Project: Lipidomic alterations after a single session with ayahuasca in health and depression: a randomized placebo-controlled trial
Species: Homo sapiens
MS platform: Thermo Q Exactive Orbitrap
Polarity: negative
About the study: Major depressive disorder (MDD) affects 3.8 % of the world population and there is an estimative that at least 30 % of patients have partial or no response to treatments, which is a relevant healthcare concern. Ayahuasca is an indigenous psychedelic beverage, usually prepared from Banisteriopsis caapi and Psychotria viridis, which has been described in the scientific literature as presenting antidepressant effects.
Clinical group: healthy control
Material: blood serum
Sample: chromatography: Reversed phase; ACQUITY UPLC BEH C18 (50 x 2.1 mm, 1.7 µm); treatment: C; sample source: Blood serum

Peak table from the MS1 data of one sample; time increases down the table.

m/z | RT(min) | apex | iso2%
371.171 | 7.96 | 1.1e5 | -
393.171 | 7.96 | 1.1e5 | -
332.884 | 7.96 | 9.4e4 | -
245.103 | 7.96 | 8.6e4 | -
123.056 | 7.96 | 7.9e4 | -
465.263 | 7.97 | 2.1e5 | -
122.033 | 7.97 | 8.8e4 | -
548.258 | 7.99 | 3.8e5 | -
113.061 | 7.99 | 1.7e5 | -
569.223 | 7.99 | 1.5e5 | -
345.156 | 7.99 | 1.4e5 | -
259.155 | 7.99 | 1.1e5 | -
817.578 | 7.99 | 9.7e4 | -
347.171 | 7.99 | 9.3e4 | -
137.027 | 8.00 | 4.0e5 | -
434.933 | 8.00 | 1.3e5 | -
253.145 | 8.00 | 1.1e5 | -
298.247 | 8.00 | 8.8e4 | -
211.134 | 8.01 | 1.6e5 | -
246.994 | 8.01 | 1.2e5 | -
466.265 | 8.01 | 1.1e5 | -
548.313 | 8.01 | 1.1e5 | -
375.894 | 8.02 | 1.4e5 | -
257.176 | 8.02 | 8.5e4 | -
465.040 | 8.03 | 2.4e5 | -
511.330 | 8.03 | 1.5e5 | -
418.913 | 8.03 | 1.2e5 | -
173.045 | 8.03 | 1.1e5 | -
407.187 | 8.03 | 1.1e5 | -
403.233 | 8.03 | 8.0e4 | -
661.550 | 8.05 | 1.5e5 | -
354.013 | 8.05 | 1.3e5 | -
438.277 | 8.05 | 9.6e4 | -
294.179 | 8.05 | 8.4e4 | -
217.015 | 8.06 | 2.1e5 | -
127.040 | 8.06 | 1.5e5 | -
134.865 | 8.06 | 1.4e5 | -
190.895 | 8.06 | 8.6e4 | -
431.030 | 8.07 | 1.2e5 | -
187.134 | 8.07 | 1.2e5 | -
142.012 | 8.07 | 1.1e5 | -
445.243 | 8.07 | 9.8e4 | -
131.061 | 8.07 | 8.7e4 | -
217.014 | 8.08 | 2.3e5 | -
449.099 | 8.08 | 1.8e5 | -
475.254 | 8.08 | 1.3e5 | -
763.588 | 8.08 | 1.3e5 | -
221.067 | 8.08 | 1.2e5 | -
241.144 | 8.08 | 1.1e5 | -
275.026 | 8.08 | 1.1e5 | -
345.156 | 8.09 | 1.4e5 | -
532.286 | 8.09 | 1.4e5 | -
287.045 | 8.09 | 1.3e5 | -
201.077 | 8.09 | 1.1e5 | -
473.277 | 8.09 | 1.1e5 | -
345.192 | 8.09 | 1.0e5 | -
425.053 | 8.09 | 9.4e4 | -
659.550 | 8.11 | 4.8e5 | -
567.224 | 8.11 | 4.3e5 | -
397.331 | 8.11 | 1.6e5 | -
403.270 | 8.11 | 1.5e5 | -
259.155 | 8.11 | 1.3e5 | -
299.150 | 8.11 | 1.3e5 | -
688.575 | 8.11 | 1.1e5 | -
495.317 | 8.11 | 1.1e5 | -
341.196 | 8.11 | 1.0e5 | -
173.118 | 8.11 | 8.8e4 | -
336.910 | 8.12 | 2.0e5 | -
599.215 | 8.12 | 1.3e5 | -
359.208 | 8.12 | 1.2e5 | -
625.287 | 8.12 | 1.0e5 | -
365.032 | 8.12 | 9.3e4 | -
379.252 | 8.13 | 3.0e5 | -
549.259 | 8.13 | 1.3e5 | -
641.261 | 8.14 | 1.5e5 | -
116.080 | 8.14 | 1.4e5 | -
817.578 | 8.14 | 1.4e5 | -
516.302 | 8.14 | 1.3e5 | -
408.869 | 8.14 | 1.3e5 | -
273.134 | 8.16 | 1.9e5 | -
401.218 | 8.16 | 1.6e5 | -
474.853 | 8.16 | 1.5e5 | -
337.311 | 8.16 | 1.4e5 | -
116.921 | 8.16 | 1.2e5 | -
159.103 | 8.16 | 1.0e5 | -
159.976 | 8.17 | 1.7e5 | -
588.307 | 8.17 | 1.7e5 | -
437.025 | 8.17 | 1.6e5 | -
377.003 | 8.17 | 1.6e5 | -
561.451 | 8.17 | 1.4e5 | -
551.343 | 8.17 | 1.3e5 | -
405.213 | 8.17 | 9.0e4 | -
137.027 | 8.18 | 4.6e5 | -
522.239 | 8.18 | 2.9e5 | -
414.887 | 8.18 | 2.5e5 | -
465.582 | 8.18 | 2.3e5 | -
376.296 | 8.18 | 1.1e5 | -
315.181 | 8.18 | 9.7e4 | -
843.594 | 8.19 | 4.7e5 | -
492.247 | 8.19 | 2.9e5 | -
